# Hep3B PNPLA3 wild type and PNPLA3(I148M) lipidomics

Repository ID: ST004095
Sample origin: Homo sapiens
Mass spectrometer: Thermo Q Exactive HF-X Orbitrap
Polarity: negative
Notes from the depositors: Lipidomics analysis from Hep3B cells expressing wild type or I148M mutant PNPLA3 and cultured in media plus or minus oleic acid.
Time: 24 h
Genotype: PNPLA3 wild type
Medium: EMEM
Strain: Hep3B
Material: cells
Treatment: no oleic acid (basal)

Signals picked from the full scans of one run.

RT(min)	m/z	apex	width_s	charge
11.86	650.4974	2.0e5	8	1
11.86	790.1585	1.2e5	10	-
11.86	862.5962	1.1e5	23	-
11.86	828.1480	9.5e4	13	-
11.86	207.1491	6.7e4	10	-
11.87	1600.1459	2.1e5	15	1
11.87	958.5330	1.5e5	16	-
11.87	784.1237	1.1e5	7	-
11.87	797.0774	1.0e5	10	-
11.87	760.5484	9.1e4	23	-
11.87	821.6676	9.1e4	17	-
11.87	955.5536	8.0e4	8	-
11.87	835.5715	7.9e4	27	-
11.87	220.8771	7.4e4	12	-
11.88	1536.1111	2.2e5	17	-
11.88	964.5509	1.1e5	9	-
11.88	1598.1324	9.8e4	10	-
11.88	1493.1279	8.2e4	6	-
11.88	780.5368	8.1e4	12	-
11.88	1608.2020	7.7e4	6	-
11.88	818.5435	7.4e4	6	-
11.90	223.0278	3.2e5	10	-
11.90	851.5626	3.0e5	30	-
11.90	239.0593	2.5e5	7	-
11.90	708.5455	2.1e5	8	-
11.90	926.5345	1.3e5	17	-
11.90	313.0786	9.2e4	4	-
11.90	495.4782	7.8e4	34	-
11.90	863.5993	6.9e4	7	-
11.91	1562.1261	1.4e5	15	1
11.93	1537.1149	1.8e5	16	1
11.93	787.5983	8.8e4	5	-
11.93	870.4811	7.8e4	3	-
11.93	1526.1048	7.8e4	7	-
11.93	241.9960	7.6e4	8	-
11.94	884.5643	2.8e5	35	-
11.94	1486.0829	1.6e5	10	1
11.94	757.5595	1.4e5	12	-
11.94	795.5789	9.0e4	23	-
11.94	227.0921	5.6e4	10	-
11.96	809.5145	2.2e5	10	-
11.96	702.5840	9.8e4	17	-
11.96	297.1529	8.7e4	35	-
11.97	1510.0844	2.3e5	10	1
11.97	1549.1123	2.2e5	19	1
11.97	1525.1026	1.4e5	10	-
11.97	1506.0528	1.3e5	7	1
11.97	1530.0514	1.1e5	7	1
11.97	1539.1173	9.8e4	10	-
11.97	1556.0709	7.1e4	8	-
11.97	1519.1383	6.6e4	10	-
11.97	233.9302	6.4e4	21	-
11.99	937.5818	2.3e5	6	1
11.99	756.5553	2.1e5	14	-
11.99	810.5662	1.7e5	16	-
11.99	770.4956	1.6e5	9	1
11.99	894.4812	1.6e5	10	1
11.99	764.1374	1.2e5	7	-
11.99	758.4025	1.1e5	6	-
11.99	900.4975	1.0e5	11	-
11.99	770.7200	9.4e4	8	-
11.99	1517.1274	8.2e4	9	-
11.99	1572.1027	6.1e4	11	-
11.99	297.1621	5.7e4	10	-
11.99	242.1759	5.7e4	16	-
12.00	885.5621	1.7e5	14	-
12.00	1654.0966	1.2e5	5	-
12.00	934.5824	7.2e4	10	-
12.00	727.5998	5.7e4	10	-
12.00	313.2382	5.6e4	10	-
12.01	955.5522	2.9e5	7	1
12.01	798.5277	1.3e5	14	-
12.03	868.5978	1.5e5	18	-
12.03	672.4973	9.4e4	11	-
12.03	786.5682	7.1e4	11	-
12.04	742.6321	7.4e4	25	-
12.04	766.1529	7.2e4	5	-
12.04	239.0921	4.7e4	31	-
12.06	836.5821	2.5e5	20	1
12.07	796.5113	3.3e5	10	-
12.07	964.5520	6.7e4	10	-
12.07	474.2856	5.8e4	22	-
12.09	467.4466	1.5e5	39	-
12.09	736.5504	1.4e5	16	-
12.10	848.5442	2.9e5	11	-
12.10	908.5632	8.3e4	15	-
12.10	806.5559	7.6e4	15	-
12.10	1304.0459	7.1e4	5	-
12.10	864.4988	6.7e4	15	-
12.10	858.4826	6.1e4	7	-
12.12	797.5170	1.6e5	15	-
12.12	826.6360	1.5e5	10	-
12.12	698.5128	1.1e5	10	-
12.12	886.5563	6.8e4	22	-
12.12	221.1542	6.6e4	13	-
12.12	626.5367	6.5e4	5	-
12.12	1520.0667	5.7e4	8	-
12.12	248.9525	4.2e4	8	-
12.13	757.6465	3.9e5	10	1
12.13	747.6153	2.4e5	37	1
